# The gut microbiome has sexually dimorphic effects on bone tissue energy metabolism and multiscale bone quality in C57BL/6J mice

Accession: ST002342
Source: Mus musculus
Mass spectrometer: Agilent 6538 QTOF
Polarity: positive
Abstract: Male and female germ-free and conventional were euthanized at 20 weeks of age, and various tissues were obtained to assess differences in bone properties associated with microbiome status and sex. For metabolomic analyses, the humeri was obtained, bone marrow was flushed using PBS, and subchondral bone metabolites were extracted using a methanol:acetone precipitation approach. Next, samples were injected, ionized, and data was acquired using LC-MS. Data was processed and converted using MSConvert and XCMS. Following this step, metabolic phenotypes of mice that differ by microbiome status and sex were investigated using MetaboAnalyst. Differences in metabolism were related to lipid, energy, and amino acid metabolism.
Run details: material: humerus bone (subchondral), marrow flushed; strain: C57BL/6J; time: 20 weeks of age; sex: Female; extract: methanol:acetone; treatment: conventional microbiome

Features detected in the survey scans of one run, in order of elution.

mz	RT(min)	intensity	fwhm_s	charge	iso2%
186.960	4.31	4.2e3	8	-	-
163.975	4.34	6.9e3	7	-	-
789.911	4.34	5.8e3	5	-	-
318.977	4.34	4.5e3	10	-	-
920.930	4.34	4.4e3	5	-	-
429.041	4.34	4.1e3	8	-	-
104.676	4.34	3.6e3	15	-	-
628.938	4.36	4.9e3	5	-	-
662.366	4.38	8.8e3	10	2	-
364.901	4.38	4.3e3	10	-	-
384.967	4.41	9.4e3	22	-	-
654.379	4.41	5.5e3	8	-	-
670.356	4.43	7.1e3	8	-	-
416.910	4.43	4.5e3	15	-	-
105.154	4.47	7.1e3	7	-	-
652.397	4.47	6.5e3	8	2	-
188.069	4.47	6.0e3	14	-	-
269.917	4.47	3.3e3	10	-	-
104.449	4.54	6.2e3	5	-	-
111.088	4.56	8.7e3	23	-	-
836.509	4.56	8.4e3	22	-	-
692.369	4.56	8.0e3	10	-	-
337.902	4.56	7.5e3	15	-	-
137.110	4.59	1.0e4	40	-	-
232.891	4.59	4.8e3	11	-	-
684.886	4.59	4.5e3	7	-	-
810.492	4.59	4.2e3	7	-	-
226.152	4.59	3.6e3	8	-	-
122.141	4.61	8.6e3	45	-	-
393.185	4.66	7.6e3	7	-	-
274.870	4.66	6.0e3	7	-	-
690.878	4.68	9.8e3	8	2	-
343.983	4.68	7.3e3	7	-	-
136.045	4.70	1.0e4	8	-	-
798.527	4.70	9.4e3	20	-	-
682.394	4.70	8.8e3	8	2	-
105.154	4.72	7.6e3	7	-	-
178.020	4.72	7.5e3	11	-	-
131.046	4.72	7.3e3	5	-	-
118.082	4.72	6.0e3	7	-	-
257.990	4.75	9.9e3	5	-	-
232.149	4.75	7.2e3	8	-	-
147.041	4.75	7.0e3	5	-	-
193.996	4.75	6.6e3	8	-	-
812.503	4.77	8.8e3	23	-	-
852.479	4.79	9.4e3	15	-	-
194.015	4.79	4.7e3	7	-	-
828.482	4.81	7.8e3	18	-	-
754.561	4.81	7.4e3	14	-	-
728.547	4.84	7.9e3	12	-	-
126.124	4.84	6.0e3	11	-	-
310.052	4.84	5.8e3	5	-	-
778.468	4.84	5.0e3	5	-	-
363.984	4.86	7.0e3	5	-	-
124.920	4.86	6.3e3	7	-	-
804.483	4.86	6.0e3	7	-	-
700.519	4.86	5.8e3	7	-	-
128.140	4.86	4.9e3	7	-	-
742.525	4.88	7.0e3	7	-	-
118.120	4.91	8.4e3	25	-	-
716.515	4.93	9.3e3	5	-	-
730.566	4.93	5.7e3	14	-	-
704.547	4.95	7.6e3	11	-	-
214.141	4.95	5.9e3	7	-	-
120.154	5.00	8.7e3	7	-	-
210.048	5.00	8.0e3	7	-	-
248.142	5.00	6.0e3	5	-	-
152.021	5.02	8.9e3	7	-	-
114.088	5.04	9.5e3	19	-	-
113.105	5.06	1.0e4	12	-	-
376.187	5.06	1.0e4	7	-	-
226.043	5.06	9.0e3	8	-	-
118.120	5.06	7.0e3	19	-	-
150.055	5.09	9.2e3	7	-	-
585.369	5.11	9.2e3	5	-	-
317.153	5.11	8.7e3	7	-	-
240.241	5.11	7.5e3	15	-	-
726.417	5.11	7.1e3	5	-	-
408.390	5.11	6.4e3	5	-	-
432.390	5.11	6.3e3	7	-	-
156.100	5.13	9.2e3	5	-	-
112.046	5.13	6.9e3	22	-	-
407.224	5.13	6.7e3	7	-	-
858.516	5.15	8.9e3	18	1	-
141.134	5.15	6.2e3	8	-	-
839.550	5.15	5.4e3	19	-	-
834.509	5.18	7.8e3	7	-	-
488.229	5.20	7.5e3	10	-	-
563.251	5.20	6.3e3	7	-	-
123.135	5.20	5.3e3	50	-	-
338.177	5.20	5.0e3	7	-	-
160.132	5.22	8.6e3	8	-	-
144.045	5.22	8.2e3	7	-	-
554.282	5.22	7.8e3	8	-	-
840.565	5.22	6.4e3	19	-	-
185.958	5.22	6.1e3	12	-	-
808.503	5.22	5.1e3	11	-	-
261.128	5.22	5.0e3	48	-	-
282.043	5.25	5.9e3	11	-	-
403.129	5.25	5.8e3	8	-	-
604.275	5.25	3.9e3	8	-	-
409.276	5.27	9.3e3	11	-	-
112.895	5.27	9.3e3	15	-	-
814.546	5.27	8.5e3	19	1	-
686.580	5.27	8.4e3	11	-	-
393.302	5.27	7.7e3	10	-	-
150.012	5.27	7.7e3	10	-	-
154.021	5.27	7.4e3	8	-	-
371.320	5.29	7.5e3	11	-	-
688.595	5.29	6.6e3	10	-	-
266.068	5.29	5.2e3	12	-	-
114.891	5.29	4.7e3	8	-	-
748.431	5.29	4.2e3	5	-	-
226.152	5.29	4.0e3	15	-	-
588.301	5.31	7.2e3	10	-	-
240.230	5.31	6.5e3	10	-	-
740.441	5.31	5.1e3	7	-	-
337.078	5.34	9.5e3	10	-	-
862.542	5.34	6.4e3	11	-	-
298.040	5.34	6.3e3	12	-	-
321.105	5.36	7.7e3	11	-	-
893.462	5.36	7.4e3	8	-	-
309.030	5.36	5.2e3	7	-	-
447.761	5.36	4.3e3	5	-	-
194.112	5.40	6.3e3	16	-	-
207.962	5.40	5.4e3	8	-	-
169.055	5.40	4.8e3	10	-	-
112.050	5.43	6.8e3	22	-	-
166.128	5.43	6.7e3	25	-	-
180.095	5.43	6.7e3	12	-	-
147.087	5.43	4.5e3	16	-	-
131.050	5.43	4.2e3	10	-	-
177.019	5.45	6.5e3	22	-	-
126.089	5.45	5.0e3	18	-	-
102.951	5.45	4.4e3	30	-	-
124.229	5.45	3.8e3	18	-	-
109.943	5.47	6.8e3	10	-	-
273.115	5.47	4.7e3	12	-	-
147.075	5.47	4.4e3	8	-	-
120.907	5.52	8.3e3	34	-	-
122.903	5.54	6.4e3	30	-	-
490.321	5.54	4.7e3	7	-	-
488.306	5.56	7.1e3	10	-	-
452.306	5.56	4.5e3	7	-	-
124.253	5.56	3.2e3	10	-	-
361.269	5.61	6.0e3	11	-	-
482.253	5.61	5.0e3	7	-	-
937.487	5.61	4.2e3	5	-	-
688.339	5.61	3.7e3	8	-	-
921.518	5.63	9.2e3	10	-	-
564.242	5.63	7.6e3	11	-	-
118.403	5.63	3.3e3	8	-	-
235.163	5.65	9.5e3	20	-	-
339.284	5.65	4.5e3	7	-	-
540.240	5.65	3.3e3	8	-	-
341.299	5.68	9.0e3	12	-	-
479.287	5.72	8.5e3	10	-	-
313.269	5.72	6.8e3	12	-	-
500.267	5.72	6.4e3	11	-	-
240.095	5.72	5.4e3	10	-	-
520.275	5.72	4.3e3	8	-	-
118.907	5.75	6.7e3	30	-	-
121.086	5.79	3.4e3	8	-	-
933.534	5.81	7.6e3	11	-	-
653.543	5.81	3.7e3	7	-	-
130.155	5.81	2.4e3	5	-	-
925.508	5.84	3.8e3	10	-	-
288.032	5.84	3.5e3	11	-	-
468.341	5.86	9.5e3	10	-	-
502.253	5.86	9.4e3	8	2	-
651.526	5.86	8.8e3	12	1	-
931.521	5.86	8.0e3	11	1	-
965.539	5.86	5.1e3	5	-	-
146.093	5.86	3.7e3	10	-	-
126.089	5.86	3.3e3	10	-	-
236.038	5.86	2.8e3	5	-	-
159.073	5.88	9.8e3	20	-	-
310.016	5.88	4.7e3	11	-	-
934.539	5.88	4.3e3	8	1	-
885.539	5.88	4.0e3	8	-	-
162.109	5.88	3.6e3	8	-	-
113.068	5.93	9.1e3	50	-	-
914.526	5.97	9.6e3	5	-	-
872.547	5.97	9.5e3	5	-	-
822.626	5.99	9.7e3	5	-	-
824.642	6.04	7.6e3	5	-	-
841.516	6.15	8.0e3	8	-	-
395.215	6.18	8.2e3	7	-	-
570.272	6.24	9.5e3	15	-	-
139.104	6.24	7.4e3	38	-	-
139.121	6.24	6.3e3	87	-	-
546.279	6.29	8.7e3	8	-	-
627.526	6.29	5.7e3	16	-	-
548.288	6.29	4.3e3	14	-	-
124.229	6.29	4.2e3	20	-	-
191.038	6.29	3.9e3	14	-	-
130.048	6.29	3.9e3	15	-	-
120.907	6.31	7.6e3	80	-	-
108.077	6.31	7.6e3	82	-	-
220.064	6.31	7.1e3	18	-	-
875.555	6.31	5.3e3	7	-	-
790.547	6.34	5.2e3	12	-	-
909.536	6.34	4.8e3	16	1	-
126.089	6.34	4.5e3	14	-	-
132.075	6.36	4.1e3	12	-	-
114.088	6.36	3.1e3	10	-	-
123.154	6.36	2.5e3	11	-	-
118.086	6.38	8.5e3	22	-	-
135.923	6.38	8.0e3	76	-	-
123.139	6.38	4.7e3	10	-	-
792.543	6.38	4.5e3	14	-	-
113.939	6.38	4.1e3	16	-	-
124.272	6.38	3.8e3	10	-	-
162.109	6.40	3.2e3	10	-	-
426.279	6.40	3.1e3	11	-	-
150.123	6.43	6.5e3	44	-	-
148.110	6.43	4.5e3	14	-	-
174.143	6.45	3.4e3	11	-	-
107.965	6.45	3.1e3	8	-	-
252.075	6.47	9.3e3	8	-	-
124.295	6.47	3.5e3	20	-	-
603.284	6.47	3.2e3	7	-	-
128.960	6.47	3.0e3	8	-	-
210.013	6.49	9.2e3	16	-	-
643.279	6.49	3.9e3	8	-	-
102.088	6.52	4.2e3	12	-	-
126.965	6.54	8.8e3	14	-	-
102.053	6.54	6.7e3	18	-	-
557.825	6.54	5.2e3	5	-	-
903.565	6.56	6.0e3	7	-	-
905.578	6.56	5.9e3	8	-	-
425.296	6.56	5.7e3	7	-	-
799.657	6.59	9.7e3	5	-	-
118.082	6.59	6.8e3	26	-	-
893.609	6.59	6.3e3	5	-	-
823.654	6.59	5.4e3	5	-	-
300.169	6.61	9.3e3	7	-	-
192.155	6.61	6.0e3	41	-	-
783.629	6.61	5.5e3	5	-	-
147.087	6.63	6.6e3	211	-	-
393.261	6.68	8.0e3	7	-	-
502.494	6.70	8.2e3	7	-	-
380.117	6.70	6.3e3	11	-	-
793.464	6.72	9.9e3	7	-	-
795.463	6.72	7.9e3	5	-	-
308.102	6.72	7.5e3	8	-	-
721.579	6.77	5.6e3	8	-	-
276.094	6.79	7.1e3	7	-	-
167.152	6.79	4.7e3	7	-	-
102.053	6.79	3.8e3	5	-	-
174.143	6.79	2.9e3	7	-	-
126.961	6.81	9.4e3	42	-	-
111.940	6.81	6.2e3	14	-	-
217.103	6.81	5.4e3	7	-	-
132.075	6.81	3.9e3	5	-	-
114.955	6.81	3.5e3	5	-	-
111.943	6.86	7.5e3	67	-	-
658.228	6.93	1.0e4	7	-	-
362.109	6.93	9.4e3	8	-	-
648.273	6.93	7.1e3	8	-	-
383.161	6.93	5.9e3	5	-	-
126.965	6.99	8.9e3	14	-	-
101.962	6.99	6.3e3	45	-	-
576.275	7.02	1.0e4	7	-	-
237.987	7.02	9.0e3	14	-	-
316.021	7.02	8.2e3	8	-	-
603.292	7.02	4.9e3	7	-	-
116.069	7.04	9.4e3	56	-	-
598.263	7.04	5.8e3	7	-	-
490.283	7.11	8.2e3	5	-	-
274.669	7.11	7.5e3	5	-	-
236.076	7.13	7.1e3	27	-	-
124.175	7.13	2.6e3	95	-	-
566.309	7.15	6.7e3	8	-	-
148.110	7.15	3.6e3	108	-	-
128.960	7.18	4.6e3	27	-	-
146.064	7.20	8.7e3	34	-	-
480.338	7.20	6.7e3	5	-	-
110.005	7.20	3.8e3	74	-	-
132.075	7.22	4.0e3	84	-	-
123.962	7.24	5.4e3	63	-	-
230.092	7.24	3.5e3	25	-	-
150.123	7.27	4.8e3	132	-	-
167.152	7.27	3.6e3	61	-	-
166.133	7.27	3.5e3	27	-	-
426.315	7.27	2.8e3	22	-	-
239.002	7.27	2.7e3	20	-	-
122.903	7.29	3.0e3	23	-	-
413.311	7.29	1.9e3	11	-	-
550.253	7.31	3.6e3	14	-	-
124.222	7.31	1.8e3	7	-	-
648.352	7.33	8.6e3	7	2	-
133.036	7.33	5.3e3	33	-	-
439.900	7.33	3.0e3	8	-	-
384.114	7.33	3.0e3	11	-	-
305.154	7.33	3.0e3	40	-	-
186.105	7.33	2.9e3	38	-	-
163.966	7.33	2.7e3	22	-	-
837.676	7.33	1.9e3	11	-	-
137.962	7.36	7.3e3	131	-	-
427.321	7.36	3.1e3	53	-	-
108.957	7.36	2.2e3	7	-	-
102.951	7.38	7.1e3	121	-	-
133.964	7.38	2.5e3	64	-	-
735.566	7.38	1.7e3	18	-	-
141.953	7.40	5.1e3	25	-	-
114.914	7.40	3.1e3	14	-	-
111.055	7.40	3.1e3	52	-	-
152.901	7.40	2.1e3	12	-	-
357.241	7.40	2.0e3	11	-	-
136.057	7.40	1.5e3	14	-	-
176.113	7.43	4.5e3	26	-	-
115.956	7.45	5.4e3	53	-	-
100.928	7.45	3.6e3	63	-	-
125.984	7.47	3.5e3	101	-	-
131.085	7.47	2.1e3	14	-	-
111.943	7.49	6.3e3	53	-	-
220.854	7.49	3.0e3	10	-	-
112.083	7.49	2.7e3	64	-	-
123.154	7.49	2.2e3	227	-	-
110.129	7.49	1.8e3	11	-	-
123.139	7.52	3.4e3	18	-	-
237.006	7.52	3.2e3	16	-	-
166.128	7.52	2.9e3	20	-	-
197.891	7.52	2.3e3	22	-	-
124.229	7.52	1.6e3	10	-	-
115.975	7.54	5.9e3	143	-	-
141.957	7.54	5.8e3	46	-	-
670.365	7.54	5.2e3	7	-	-
121.086	7.54	3.1e3	95	-	-
221.874	7.54	2.5e3	40	-	-
124.183	7.54	1.8e3	23	-	-
191.072	7.56	6.3e3	50	-	-
185.058	7.56	6.0e3	48	-	-
168.111	7.58	4.2e3	37	-	-
220.860	7.58	2.8e3	45	-	-
194.020	7.58	2.1e3	12	-	-
124.210	7.58	1.5e3	53	-	-
147.108	7.61	9.5e3	46	-	-
115.960	7.61	5.0e3	48	-	-
234.119	7.61	2.7e3	5	-	-
141.933	7.61	2.5e3	132	-	-
204.884	7.63	5.5e3	82	-	-
102.088	7.63	4.5e3	54	-	-
248.049	7.65	2.6e3	40	-	-
110.133	7.65	2.0e3	15	-	-
178.884	7.67	3.5e3	53	-	-
114.088	7.67	2.9e3	18	-	-
124.245	7.67	1.5e3	14	-	-
111.073	7.70	8.6e3	50	-	-
126.101	7.70	4.1e3	60	-	-
153.064	7.70	4.0e3	40	-	-
200.039	7.70	2.9e3	33	-	-
124.202	7.70	1.6e3	11	-	-
692.378	7.72	4.5e3	5	-	-
469.252	7.72	3.7e3	5	-	-
285.089	7.72	2.0e3	19	-	-
116.970	7.72	1.9e3	27	-	-
126.961	7.74	7.2e3	33	-	-
536.238	7.74	3.5e3	11	-	-
256.902	7.74	1.4e3	11	-	-
124.264	7.74	1.3e3	12	-	-
170.087	7.77	8.0e3	48	-	-
238.997	7.77	3.0e3	34	-	-
756.540	7.77	1.8e3	25	-	-
126.997	7.77	1.7e3	14	-	-
143.995	7.79	5.4e3	129	-	-
108.957	7.79	3.5e3	20	-	-
212.100	7.79	3.4e3	50	-	-
163.966	7.81	2.3e3	8	-	-
242.131	7.81	1.8e3	11	-	-
426.315	7.81	1.6e3	20	-	-
189.158	7.83	3.9e3	18	-	-
113.935	7.83	2.7e3	12	-	-
164.960	7.83	2.6e3	12	-	-
125.960	7.83	2.3e3	11	-	-
125.068	7.83	1.9e3	22	-	-
124.198	7.83	1.5e3	12	-	-
136.057	7.88	8.2e3	20	-	-
166.133	7.88	3.3e3	16	-	-
162.123	7.88	3.0e3	80	-	-
237.006	7.88	2.6e3	15	-	-
189.154	7.90	4.6e3	26	-	-
200.034	7.90	2.6e3	25	-	-
124.191	7.90	1.5e3	14	-	-
175.915	7.92	1.8e3	7	-	-
124.256	7.92	1.5e3	15	-	-
376.093	7.95	5.4e3	8	-	-
166.128	7.95	3.8e3	29	-	-
109.987	7.95	2.7e3	215	-	-
129.098	7.95	2.3e3	12	-	-
309.159	7.95	1.8e3	23	-	-
123.007	7.99	2.3e3	241	-	-
230.092	8.02	2.7e3	31	-	-
120.933	8.02	1.9e3	23	-	-
152.055	8.04	4.7e3	34	-	-
101.990	8.04	1.9e3	494	-	-
111.088	8.06	2.2e3	18	-	-
104.954	8.06	1.9e3	11	-	-
140.915	8.08	3.6e3	71	-	-
